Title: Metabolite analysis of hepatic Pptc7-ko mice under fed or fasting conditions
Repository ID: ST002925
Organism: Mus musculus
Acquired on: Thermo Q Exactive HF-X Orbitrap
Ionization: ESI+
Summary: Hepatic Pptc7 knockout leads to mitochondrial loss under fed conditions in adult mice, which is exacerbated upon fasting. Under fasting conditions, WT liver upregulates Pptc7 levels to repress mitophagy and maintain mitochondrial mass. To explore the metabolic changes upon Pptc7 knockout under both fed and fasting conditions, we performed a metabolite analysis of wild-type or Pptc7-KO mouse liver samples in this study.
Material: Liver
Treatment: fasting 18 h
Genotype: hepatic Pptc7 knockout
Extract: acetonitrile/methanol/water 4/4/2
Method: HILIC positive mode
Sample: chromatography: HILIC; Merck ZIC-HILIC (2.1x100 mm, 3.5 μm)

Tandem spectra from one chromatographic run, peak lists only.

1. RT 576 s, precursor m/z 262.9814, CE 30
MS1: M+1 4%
104.9927 [1000]

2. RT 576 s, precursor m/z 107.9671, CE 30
51.5492 [853]
60.3927 [1000]
64.6387 [851]
77.5137 [861]
92.5383 [870]
106.1973 [781]

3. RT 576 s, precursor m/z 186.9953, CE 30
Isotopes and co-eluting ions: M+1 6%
104.9928 [1000]

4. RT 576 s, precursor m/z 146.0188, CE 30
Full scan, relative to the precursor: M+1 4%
69.3658 [922]
101.4292 [1000]

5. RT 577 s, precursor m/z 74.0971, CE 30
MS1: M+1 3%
56.0502 [48]
57.0342 [24]
57.0453 [9]
58.0658 [68]
59.0736 [57]
74.0971 [1000]

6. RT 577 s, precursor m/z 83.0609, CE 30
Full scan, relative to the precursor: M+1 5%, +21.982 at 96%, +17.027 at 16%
56.0502 [38]
83.0610 [1000]

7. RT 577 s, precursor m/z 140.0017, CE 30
53.0005 [37]
64.0164 [31]
74.0971 [1000]
80.9952 [24]
81.0555 [25]
82.0633 [23]
96.0788 [242]
98.9758 [395]
114.0893 [198]
116.9860 [89]
140.0019 [42]

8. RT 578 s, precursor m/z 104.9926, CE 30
58.0658 [69]
59.0692 [77]
59.0736 [29]
60.0815 [616]
61.0849 [1000]

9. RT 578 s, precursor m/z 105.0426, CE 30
58.0658 [63]
59.0692 [83]
60.0815 [675]
61.0849 [1000]

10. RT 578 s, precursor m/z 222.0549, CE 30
98.9758 [1000]
104.1074 [44]
105.1107 [39]
116.9862 [435]
134.9965 [159]
140.0019 [579]
140.0682 [237]
158.0125 [332]
176.0228 [25]
180.9783 [74]
181.0284 [229]
198.9890 [42]

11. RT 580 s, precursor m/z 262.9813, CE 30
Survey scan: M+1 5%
85.0289 [24]
104.9927 [1000]

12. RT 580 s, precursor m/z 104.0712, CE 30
58.0658 [127]
59.0737 [30]
60.0815 [1000]

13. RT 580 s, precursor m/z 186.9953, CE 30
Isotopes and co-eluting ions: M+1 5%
104.9928 [1000]

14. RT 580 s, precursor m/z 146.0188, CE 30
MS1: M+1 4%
62.8996 [958]
124.0143 [1000]

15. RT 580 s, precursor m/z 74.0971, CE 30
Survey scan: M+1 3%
56.0502 [48]
57.0342 [27]
57.0454 [9]
58.0659 [61]
59.0737 [54]
74.0971 [1000]

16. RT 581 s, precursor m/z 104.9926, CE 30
58.0658 [152]
59.0628 [47]
59.0692 [354]
60.0815 [722]
61.0785 [139]
61.0849 [1000]

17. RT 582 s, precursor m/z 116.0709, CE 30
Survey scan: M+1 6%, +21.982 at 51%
70.0658 [1000]
116.0709 [246]

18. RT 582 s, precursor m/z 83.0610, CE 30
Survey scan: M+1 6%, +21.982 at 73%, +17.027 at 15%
56.0502 [48]
83.0610 [1000]

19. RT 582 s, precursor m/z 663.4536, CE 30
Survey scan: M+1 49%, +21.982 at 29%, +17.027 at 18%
57.0706 [23]
383.1405 [81]
439.2033 [418]
495.2661 [1000]
551.3286 [142]

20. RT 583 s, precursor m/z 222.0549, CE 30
98.9758 [1000]
104.1075 [47]
105.1107 [43]
116.9862 [463]
134.9966 [170]
140.0020 [566]
140.0683 [295]
158.0125 [363]
176.0233 [26]
180.9783 [112]
181.0285 [250]
198.9890 [36]
204.1385 [21]

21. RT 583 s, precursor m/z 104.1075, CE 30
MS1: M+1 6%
58.0659 [234]
59.0737 [12]
60.0815 [321]
104.1075 [1000]

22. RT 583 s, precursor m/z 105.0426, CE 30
58.0658 [318]
59.0692 [865]
60.0815 [740]
61.0848 [1000]
105.0403 [30]

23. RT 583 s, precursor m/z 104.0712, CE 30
58.0659 [956]
59.0737 [41]
60.0815 [1000]
104.0710 [142]

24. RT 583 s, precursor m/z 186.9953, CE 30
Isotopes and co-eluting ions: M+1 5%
104.9927 [1000]

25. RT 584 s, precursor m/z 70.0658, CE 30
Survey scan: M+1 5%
68.0501 [19]
70.0658 [1000]

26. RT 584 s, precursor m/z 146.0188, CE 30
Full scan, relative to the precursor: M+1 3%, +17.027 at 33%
87.0446 [1000]
99.9307 [731]

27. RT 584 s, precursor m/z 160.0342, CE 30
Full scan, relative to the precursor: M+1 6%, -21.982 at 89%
60.0814 [9]
72.0814 [25]
101.0602 [27]
116.0473 [101]
160.0345 [1000]

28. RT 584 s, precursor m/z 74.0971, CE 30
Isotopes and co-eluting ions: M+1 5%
56.0502 [65]
57.0342 [28]
57.0454 [12]
58.0659 [56]
59.0737 [62]
74.0971 [1000]

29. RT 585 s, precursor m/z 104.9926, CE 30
58.0659 [403]
59.0692 [1000]
60.0815 [670]
61.0849 [948]

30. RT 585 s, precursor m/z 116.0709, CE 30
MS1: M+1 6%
70.0658 [1000]
116.0709 [237]

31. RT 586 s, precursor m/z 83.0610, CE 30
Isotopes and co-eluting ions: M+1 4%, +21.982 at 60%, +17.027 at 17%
56.0502 [52]
83.0610 [1000]

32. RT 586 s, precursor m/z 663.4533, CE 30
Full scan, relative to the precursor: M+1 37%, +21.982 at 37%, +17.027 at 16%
57.0706 [22]
383.1405 [73]
439.2032 [399]
495.2658 [1000]
551.3283 [136]

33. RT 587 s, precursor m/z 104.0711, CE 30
58.0659 [537]
59.0736 [32]
60.0815 [1000]
104.0711 [65]

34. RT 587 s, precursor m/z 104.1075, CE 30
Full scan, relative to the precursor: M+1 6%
58.0659 [153]
59.0737 [9]
60.0815 [303]
104.1075 [1000]

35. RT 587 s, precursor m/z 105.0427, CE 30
58.0658 [190]
59.0692 [478]
60.0815 [696]
61.0849 [1000]

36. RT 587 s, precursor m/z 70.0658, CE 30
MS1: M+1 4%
68.0502 [22]
70.0659 [1000]

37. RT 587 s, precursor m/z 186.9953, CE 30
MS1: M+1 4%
104.9928 [1000]

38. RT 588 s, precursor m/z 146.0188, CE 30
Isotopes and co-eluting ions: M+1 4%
86.0606 [752]
87.0446 [1000]
100.0761 [927]
104.0392 [691]

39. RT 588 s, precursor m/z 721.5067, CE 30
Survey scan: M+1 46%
59.0612 [1000]

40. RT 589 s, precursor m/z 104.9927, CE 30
58.0659 [250]
59.0692 [534]
60.0815 [766]
61.0849 [1000]

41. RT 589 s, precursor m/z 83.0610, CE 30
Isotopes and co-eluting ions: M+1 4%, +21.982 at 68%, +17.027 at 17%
56.0502 [41]
83.0610 [1000]

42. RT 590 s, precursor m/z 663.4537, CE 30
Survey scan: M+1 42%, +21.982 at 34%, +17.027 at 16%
57.0706 [29]
383.1407 [80]
439.2034 [420]
495.2661 [1000]
551.3287 [142]

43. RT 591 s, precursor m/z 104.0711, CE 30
58.0659 [413]
59.0737 [32]
60.0815 [1000]
104.0712 [24]

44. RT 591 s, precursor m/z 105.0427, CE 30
58.0659 [167]
59.0629 [45]
59.0692 [313]
60.0815 [779]
61.0849 [1000]

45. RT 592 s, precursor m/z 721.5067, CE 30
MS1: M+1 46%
59.0612 [1000]

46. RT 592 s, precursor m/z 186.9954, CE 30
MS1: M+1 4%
104.9928 [1000]
170.1175 [20]

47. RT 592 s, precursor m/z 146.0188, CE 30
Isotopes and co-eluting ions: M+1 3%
60.8952 [878]
86.0429 [886]
86.0603 [851]
87.0446 [796]
96.9471 [1000]
103.1377 [777]

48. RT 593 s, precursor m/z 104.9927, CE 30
58.0658 [125]
59.0692 [195]
60.0815 [747]
61.0849 [1000]

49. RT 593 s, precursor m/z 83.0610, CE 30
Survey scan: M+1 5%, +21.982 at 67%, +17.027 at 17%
56.0502 [44]
83.0610 [1000]

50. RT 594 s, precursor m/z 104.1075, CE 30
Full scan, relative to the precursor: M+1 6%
58.0659 [52]
59.0737 [10]
60.0815 [298]
104.1075 [1000]

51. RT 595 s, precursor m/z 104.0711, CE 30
58.0659 [174]
59.0737 [33]
60.0816 [1000]

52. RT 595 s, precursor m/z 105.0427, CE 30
58.0659 [89]
59.0629 [27]
59.0692 [178]
59.0736 [32]
60.0815 [640]
61.0785 [148]
61.0849 [1000]

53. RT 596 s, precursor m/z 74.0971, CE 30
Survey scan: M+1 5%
56.0502 [54]
57.0342 [26]
57.0455 [12]
58.0659 [28]
59.0737 [28]
74.0971 [1000]

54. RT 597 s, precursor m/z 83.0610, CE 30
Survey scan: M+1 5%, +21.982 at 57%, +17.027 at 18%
56.0502 [47]
83.0610 [1000]

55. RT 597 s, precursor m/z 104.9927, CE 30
58.0659 [98]
59.0692 [186]
59.0736 [29]
60.0815 [751]
61.0849 [1000]

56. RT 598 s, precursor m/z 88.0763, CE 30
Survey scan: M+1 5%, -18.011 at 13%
59.0499 [34]
68.0502 [35]
70.0658 [1000]
88.0763 [822]

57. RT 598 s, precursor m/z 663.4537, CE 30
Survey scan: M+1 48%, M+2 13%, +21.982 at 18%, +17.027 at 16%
57.0706 [27]
383.1407 [79]
439.2033 [423]
495.2661 [1000]
551.3286 [143]

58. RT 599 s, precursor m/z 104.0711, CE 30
58.0659 [198]
59.0737 [35]
60.0816 [1000]

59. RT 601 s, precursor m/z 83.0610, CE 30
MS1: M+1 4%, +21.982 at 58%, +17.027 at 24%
56.0502 [44]
83.0610 [1000]

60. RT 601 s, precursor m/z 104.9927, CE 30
58.0658 [103]
59.0692 [153]
59.0737 [29]
60.0815 [747]
61.0786 [125]
61.0849 [1000]

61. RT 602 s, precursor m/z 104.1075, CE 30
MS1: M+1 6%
58.0658 [46]
59.0737 [10]
60.0815 [302]
104.1075 [1000]

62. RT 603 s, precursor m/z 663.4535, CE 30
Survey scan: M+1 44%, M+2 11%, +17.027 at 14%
57.0706 [25]
383.1404 [78]
439.2032 [427]
495.2659 [1000]
551.3283 [139]

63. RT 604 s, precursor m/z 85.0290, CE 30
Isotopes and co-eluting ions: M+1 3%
56.0502 [5]
57.0342 [117]
85.0290 [1000]
